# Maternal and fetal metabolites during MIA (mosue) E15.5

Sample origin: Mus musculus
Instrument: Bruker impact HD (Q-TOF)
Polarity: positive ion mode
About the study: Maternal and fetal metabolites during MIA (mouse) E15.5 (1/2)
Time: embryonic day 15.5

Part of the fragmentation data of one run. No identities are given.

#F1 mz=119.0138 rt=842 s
113.961[999],94.942[571],112.978[447],96.011[419],117.013[362],87.009[333],90.903[323],85.944[304],119.013[295],108.011[247],105.012[238]

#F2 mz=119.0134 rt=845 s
108.014[999],90.899[430],96.938[430],76.936[406],104.934[349],77.000[313],111.966[313],85.006[302],113.960[256],115.085[244],119.012[221],117.068[186]

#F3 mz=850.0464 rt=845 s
808.002[999],850.047[217],809.019[179],675.987[83],563.958[50],564.963[40]

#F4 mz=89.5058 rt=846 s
87.003[999],77.998[224],86.005[78],82.995[42]

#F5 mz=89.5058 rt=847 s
87.003[999],77.998[159],86.006[74]

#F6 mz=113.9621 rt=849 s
113.962[999],90.947[218],100.942[165],98.005[22],102.007[21],94.961[17],107.967[15],99.956[10]

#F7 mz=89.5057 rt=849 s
87.003[999],77.998[288],86.006[69]

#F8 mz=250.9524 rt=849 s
227.936[999],203.935[651],245.944[494],168.926[484],209.923[383],167.916[373],218.058[323],185.923[308],169.919[262],230.277[187],194.944[172],245.970[172],208.934[166],186.930[156],157.988[151],209.027[151],210.933[151],167.968[141],169.976[141],163.000[136],226.982[136],237.064[131],95.079[126],99.080[126],133.974[126],222.006[121],234.934[121],209.971[116],224.878[116],242.894[116],178.921[106],195.096[106],155.029[101],217.237[96],150.918[91],191.027[91]

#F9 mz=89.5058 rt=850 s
87.003[999],77.998[277],82.994[43]

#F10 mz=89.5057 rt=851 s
87.003[999],77.998[271],82.993[49]

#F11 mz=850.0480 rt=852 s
808.004[999],850.044[358],809.009[237],675.984[180],563.965[62],194.000[48],807.894[47],676.990[44],561.764[42],748.277[40]

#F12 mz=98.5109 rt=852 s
87.003[999],96.007[675],78.000[358],82.995[158],88.002[120],86.005[100],82.973[78],90.946[76],77.000[68],88.949[68]

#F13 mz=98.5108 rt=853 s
87.003[999],96.008[311],77.998[247],77.001[80],88.003[55],82.995[53]

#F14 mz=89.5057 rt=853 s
87.002[999],77.997[166],86.006[61],82.994[54],88.004[45]

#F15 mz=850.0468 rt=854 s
807.998[999],850.044[408],809.001[145],675.983[77],543.962[66],563.966[53],583.975[52],359.947[45],807.920[45],524.962[42]

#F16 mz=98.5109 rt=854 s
87.002[999],96.008[648],77.999[386],77.000[97],95.011[84],88.999[79],90.947[79],97.009[79],88.002[73],90.123[71],81.935[60]

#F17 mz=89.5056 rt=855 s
87.003[999],77.997[195],88.004[88],82.994[44]

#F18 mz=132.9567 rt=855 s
132.959[999],86.096[580],113.962[193],108.954[116],123.960[106],90.899[98],105.069[81],117.934[60],109.950[56],99.953[53],114.964[42]

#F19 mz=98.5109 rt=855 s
87.003[999],77.998[328],96.008[188],82.994[79],95.006[53],88.006[42]

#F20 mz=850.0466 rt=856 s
807.998[999],850.052[568],808.997[208],675.976[146],543.960[127],655.971[72],411.931[69],245.933[67],583.989[61],810.005[58],623.769[57],320.903[51],635.967[47]

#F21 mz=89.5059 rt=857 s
87.002[999],77.999[110]

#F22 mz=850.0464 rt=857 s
808.004[999],850.049[365],675.976[152],807.934[99],523.962[96],809.018[96],695.977[84],245.937[63],543.963[60],175.986[51],364.889[51],297.934[48],617.276[42]

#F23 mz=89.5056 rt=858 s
87.003[999],77.998[329],86.003[70]

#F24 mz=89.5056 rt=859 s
87.003[999],77.997[344],86.007[50],82.991[41]

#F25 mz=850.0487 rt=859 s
808.001[999],850.054[316],809.004[164],675.977[100],635.968[51],234.958[42],807.891[42],173.988[41]

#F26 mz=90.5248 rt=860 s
87.003[999],88.022[236],77.997[159],88.002[90],82.993[76],79.020[63],86.961[44]

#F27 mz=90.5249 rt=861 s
87.003[999],77.997[361],88.019[89],82.995[67],83.997[65],79.016[61],88.003[55]

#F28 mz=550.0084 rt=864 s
526.993[999],536.997[513],115.956[396],527.998[253],539.497[219],540.500[200],526.504[185],527.497[177],528.501[177],146.973[132],206.018[132],258.925[128],389.256[128],527.950[121],92.942[113],441.347[113],511.463[113],525.916[113],528.432[109],530.033[109],360.851[106],540.001[106],137.035[102],227.966[102],330.928[102],502.320[102],259.938[90],348.979[90],520.511[90],451.958[87],526.915[87],220.962[83],361.865[83],412.750[83],453.941[83],468.151[83]

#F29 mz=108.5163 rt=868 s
87.004[999],86.006[504],90.945[247],77.994[238],87.022[152],86.936[133],87.065[114]

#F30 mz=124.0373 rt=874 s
124.037[999],113.961[117],107.069[48],83.060[43],99.946[43],80.044[40],118.942[33]

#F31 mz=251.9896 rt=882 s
227.937[999],167.914[639],245.946[364],212.000[193],203.937[176],198.979[154],156.990[146],180.911[146],227.910[146],143.016[141],209.933[141],251.987[141],90.974[137],189.975[137],191.021[120],207.979[120],95.045[116],142.952[116],185.921[116],190.986[116],178.917[111],186.928[111],204.988[111],133.097[107],148.973[107],163.129[107],229.012[103],168.979[94],170.978[94],112.050[90],134.960[90],145.967[90],168.920[90],228.935[90],246.950[86],162.921[81]

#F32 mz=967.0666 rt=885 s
922.008[999],923.037[211],433.940[126],922.982[97],755.728[84],846.745[82],663.551[79],789.988[69],862.439[69],964.958[69],923.892[64],622.695[62],870.868[62],182.958[57],657.150[57],590.509[52],785.878[50],550.791[47],658.657[47],443.782[45],902.030[45],924.022[45],962.969[45],283.238[42],393.848[42],431.973[42],522.796[42],697.648[42],744.626[42],799.058[42],898.924[42]

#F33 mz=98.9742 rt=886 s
98.974[999],87.000[56],86.008[44],97.010[42],88.023[40]

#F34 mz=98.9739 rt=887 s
98.974[999],87.003[105],87.066[35],97.008[31]

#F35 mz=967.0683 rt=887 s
922.007[999],922.993[174],923.041[135],923.982[96],962.954[80],235.970[73],459.898[73],830.655[73],565.948[66],658.979[64],769.315[64],647.744[57],516.966[55],745.169[48],963.951[48],635.481[46],697.111[46],498.483[44],921.830[41]

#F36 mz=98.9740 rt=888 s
98.974[999],87.006[83],84.947[52],97.008[40],96.010[34]

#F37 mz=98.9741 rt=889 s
98.974[999],87.003[128],88.999[19]

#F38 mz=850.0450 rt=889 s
807.998[999],850.046[378],809.012[213],675.980[158],523.966[59],227.924[57],319.935[48],544.973[47],808.928[43],655.953[42],429.952[41],693.979[41]

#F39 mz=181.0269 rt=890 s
98.975[999],140.002[707],158.010[550],159.968[330],141.957[324],116.984[201],176.020[179],141.001[141],140.959[113],155.979[110],158.969[107],159.940[104],163.015[97],134.992[94],115.940[85],123.044[82],152.998[82],138.966[60],131.976[57],152.102[57],139.937[53],173.978[50],176.976[47],106.917[41],157.973[41]

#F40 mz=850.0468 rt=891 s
807.996[999],850.048[407],809.003[152],675.985[101],543.959[67],807.884[46],317.947[40]
